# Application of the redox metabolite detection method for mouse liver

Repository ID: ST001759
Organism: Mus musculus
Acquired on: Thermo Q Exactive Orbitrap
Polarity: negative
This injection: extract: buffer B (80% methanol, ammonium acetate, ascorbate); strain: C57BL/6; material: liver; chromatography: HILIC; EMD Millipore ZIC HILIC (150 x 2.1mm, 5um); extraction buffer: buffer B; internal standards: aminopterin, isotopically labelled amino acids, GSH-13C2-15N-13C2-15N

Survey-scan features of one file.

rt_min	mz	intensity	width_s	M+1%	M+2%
9.77	317.055	2.7e4	9	-	-
9.77	187.061	2.6e4	15	-	-
9.77	199.098	2.6e4	27	-	-
9.77	74.994	2.6e4	11	-	-
9.77	266.151	2.6e4	22	-	-
9.77	763.119	2.5e4	6	-	-
9.77	122.968	2.4e4	11	-	-
9.77	474.147	2.3e4	6	-	-
9.77	353.201	2.2e4	15	-	-
9.79	318.060	8.9e4	7	-	-
9.79	362.024	2.4e4	6	-	-
9.79	386.063	1.5e5	8	11	-
9.79	137.041	1.2e5	10	-	-
9.79	154.012	8.2e4	12	-	-
9.79	142.051	3.5e4	25	-	-
9.79	113.061	3.5e4	33	-	-
9.79	111.045	3.2e4	52	-	-
9.79	248.518	3.0e4	8	-	-
9.79	137.987	2.8e4	15	-	-
9.79	163.113	2.6e4	24	-	-
9.81	326.961	1.1e5	6	-	-
9.81	278.529	8.7e4	13	-	-
9.81	408.045	4.4e4	7	-	-
9.81	434.108	3.5e4	6	-	-
9.82	323.079	1.0e5	3	-	-
9.82	383.101	9.9e4	3	-	-
9.82	186.004	8.7e4	7	-	-
9.82	326.026	6.0e4	12	-	-
9.82	498.044	6.0e4	12	-	-
9.82	279.053	5.9e4	3	-	-
9.82	343.091	5.4e4	10	-	-
9.82	332.063	4.1e4	3	-	-
9.82	340.203	3.5e4	18	-	-
9.82	230.973	2.8e4	9	-	-
9.82	503.055	2.7e4	4	-	-
9.82	741.134	2.6e4	7	-	-
9.82	250.093	2.4e4	9	-	-
9.82	404.939	2.4e4	4	-	-
9.82	419.108	2.4e4	7	-	-
9.82	118.952	2.4e4	10	-	-
9.82	154.015	2.3e4	6	-	-
9.84	347.039	1.2e5	3	-	-
9.84	340.125	1.1e5	3	-	-
9.84	512.139	5.3e4	3	-	-
9.84	504.078	4.4e4	7	-	-
9.84	399.096	3.4e4	3	-	-
9.84	351.070	3.2e4	4	-	-
9.84	358.019	2.8e4	4	-	-
9.84	296.021	2.7e4	3	-	-
9.84	160.062	1.8e5	16	-	-
9.84	367.065	1.8e5	5	8	-
9.84	390.081	1.5e5	7	11	-
9.84	212.963	1.2e5	18	-	-
9.84	394.966	1.2e5	3	20	-
9.84	152.012	6.6e4	12	-	-
9.84	307.044	4.8e4	3	-	-
9.84	752.066	4.8e4	12	-	-
9.84	397.131	4.2e4	15	-	-
9.84	168.043	4.0e4	12	-	-
9.84	458.108	2.8e4	9	-	-
9.84	349.027	2.6e4	10	-	-
9.84	301.053	2.6e4	16	-	-
9.84	297.244	2.2e4	10	-	-
9.86	304.068	9.3e4	14	-	-
9.87	122.985	9.3e4	13	-	-
9.87	720.086	5.3e4	9	-	-
9.87	476.129	2.7e4	13	-	-
9.87	125.097	2.3e4	9	-	-
9.89	526.086	1.4e5	9	15	-
9.89	560.070	7.3e4	13	-	-
9.89	272.955	6.1e4	9	-	-
9.89	548.068	5.5e4	9	-	-
9.89	376.055	3.8e4	10	-	-
9.89	131.083	1.2e5	14	-	-
9.89	513.123	6.4e4	17	-	-
9.89	386.984	5.9e4	15	-	-
9.89	274.980	5.2e4	16	-	-
9.89	396.038	5.0e4	7	-	-
9.89	171.021	4.4e4	9	-	-
9.89	95.962	3.5e4	13	-	-
9.89	153.092	2.9e4	23	-	-
9.89	343.048	2.8e4	10	-	-
9.89	152.035	2.5e4	23	-	-
9.89	404.986	2.4e4	6	-	-
9.89	294.180	2.3e4	9	-	-
9.92	171.013	1.5e5	15	-	-
9.92	170.997	1.3e5	16	-	-
9.92	174.088	7.7e4	15	-	-
9.92	343.038	7.3e4	11	-	-
9.92	171.019	5.4e4	13	-	-
9.92	511.214	5.3e4	12	33	-
9.92	391.029	5.2e4	10	-	-
9.92	170.996	4.9e4	25	-	-
9.92	552.984	3.5e4	6	-	-
9.92	149.010	3.3e4	95	-	-
9.92	342.992	3.0e4	9	-	-
9.92	333.023	2.8e4	13	-	-
9.92	141.019	2.7e4	26	-	-
9.92	85.757	2.4e4	10	-	-
9.92	159.103	2.4e4	15	-	-
9.92	213.143	2.4e4	19	-	-
9.92	141.056	2.4e4	7	-	-
9.92	444.944	2.2e4	13	-	-
9.94	698.103	6.0e4	9	-	-
9.94	380.978	2.8e4	13	-	-
9.94	384.977	1.6e5	13	16	-
9.94	304.115	1.6e5	16	12	-
9.94	230.015	1.4e5	10	-	-
9.94	226.964	1.4e5	13	-	-
9.94	351.006	1.4e5	10	-	-
9.94	538.979	1.3e5	7	11	-
9.94	472.063	1.2e5	9	-	-
9.94	250.973	8.8e4	9	-	-
9.94	152.996	7.7e4	15	-	-
9.94	709.034	6.4e4	10	-	-
9.94	331.126	5.8e4	10	-	-
9.94	303.049	5.1e4	8	-	-
9.94	232.981	4.9e4	13	-	-
9.94	208.962	4.3e4	16	-	-
9.94	350.010	3.2e4	11	-	-
9.94	183.103	2.9e4	20	-	-
9.94	781.107	2.9e4	7	-	-
9.94	154.087	2.9e4	42	-	-
9.94	123.056	2.9e4	9	-	-
9.94	234.158	2.8e4	21	-	-
9.94	341.081	2.4e4	13	-	-
9.94	270.932	2.4e4	16	-	-
9.94	523.019	2.2e4	7	-	-
9.94	251.166	2.2e4	3	-	-
9.96	475.063	5.4e4	7	-	-
9.96	403.990	4.7e4	13	-	-
9.96	382.047	2.9e4	14	-	-
9.97	566.980	1.0e5	3	-	-
9.97	365.050	9.4e4	15	-	-
9.97	437.162	9.0e4	10	27	-
9.97	497.198	8.6e4	12	26	-
9.97	483.182	7.6e4	12	23	-
9.97	219.015	6.5e4	19	-	-
9.97	792.036	6.5e4	9	-	-
9.97	380.967	5.8e4	11	-	-
9.97	445.052	5.3e4	11	-	-
9.97	169.124	4.4e4	205	-	-
9.97	216.135	3.6e4	10	-	-
9.97	166.041	3.5e4	88	-	-
9.97	334.126	3.3e4	16	-	-
9.97	460.993	3.2e4	9	-	-
9.97	96.009	2.9e4	13	-	-
9.97	221.182	2.8e4	12	-	-
9.97	254.698	2.7e4	6	-	-
9.99	347.060	8.8e4	20	-	-
9.99	423.009	6.4e4	12	-	-
9.99	518.069	4.3e4	14	-	-
9.99	290.968	1.2e5	15	-	-
9.99	96.978	9.9e4	28	-	-
9.99	319.044	7.2e4	11	-	-
9.99	371.020	6.4e4	10	-	-
9.99	559.000	6.0e4	14	-	-
9.99	231.016	4.6e4	9	-	-
9.99	210.986	4.3e4	16	-	-
9.99	595.023	4.2e4	9	-	-
9.99	465.193	4.1e4	10	-	-
9.99	731.015	4.0e4	10	-	-
9.99	689.041	3.9e4	10	-	-
9.99	447.991	3.8e4	18	-	-
9.99	145.123	3.5e4	27	-	-
9.99	404.991	3.5e4	13	-	-
9.99	155.072	3.3e4	21	-	-
9.99	365.038	3.2e4	12	-	-
9.99	93.019	3.1e4	8	-	-
9.99	459.031	2.9e4	8	-	-
9.99	197.003	2.7e4	13	-	-
9.99	201.113	2.6e4	12	-	-
9.99	463.969	2.6e4	20	-	-
9.99	389.031	2.5e4	7	-	-
9.99	312.937	2.5e4	13	-	-
9.99	409.011	2.5e4	7	-	-
10.01	466.003	1.1e5	15	22	-
10.01	620.021	9.7e4	10	-	-
10.03	853.058	3.9e4	12	-	-
10.03	214.970	3.8e4	22	-	-
10.03	529.118	3.6e4	10	-	-
10.03	194.082	3.6e4	63	-	-
10.03	656.044	2.8e4	12	-	-
10.03	140.035	2.7e4	25	-	-
10.03	348.034	2.7e4	11	-	-
10.05	553.047	1.1e5	10	21	-
10.05	517.024	7.7e4	10	20	-
10.05	245.971	5.1e4	19	-	-
10.06	273.038	1.5e5	15	-	-
10.06	448.005	1.5e5	18	-	-
10.06	750.063	9.4e4	12	19	-
10.06	555.011	8.4e4	9	17	-
10.06	800.075	3.9e4	13	-	-
10.06	139.001	3.3e4	9	-	-
10.06	504.000	2.9e4	10	-	-
10.06	138.980	2.8e4	15	-	-
10.06	103.004	2.7e4	28	-	-
10.06	421.039	2.5e4	16	-	-
10.06	97.030	2.2e4	13	-	-
10.06	299.044	2.2e4	16	-	-
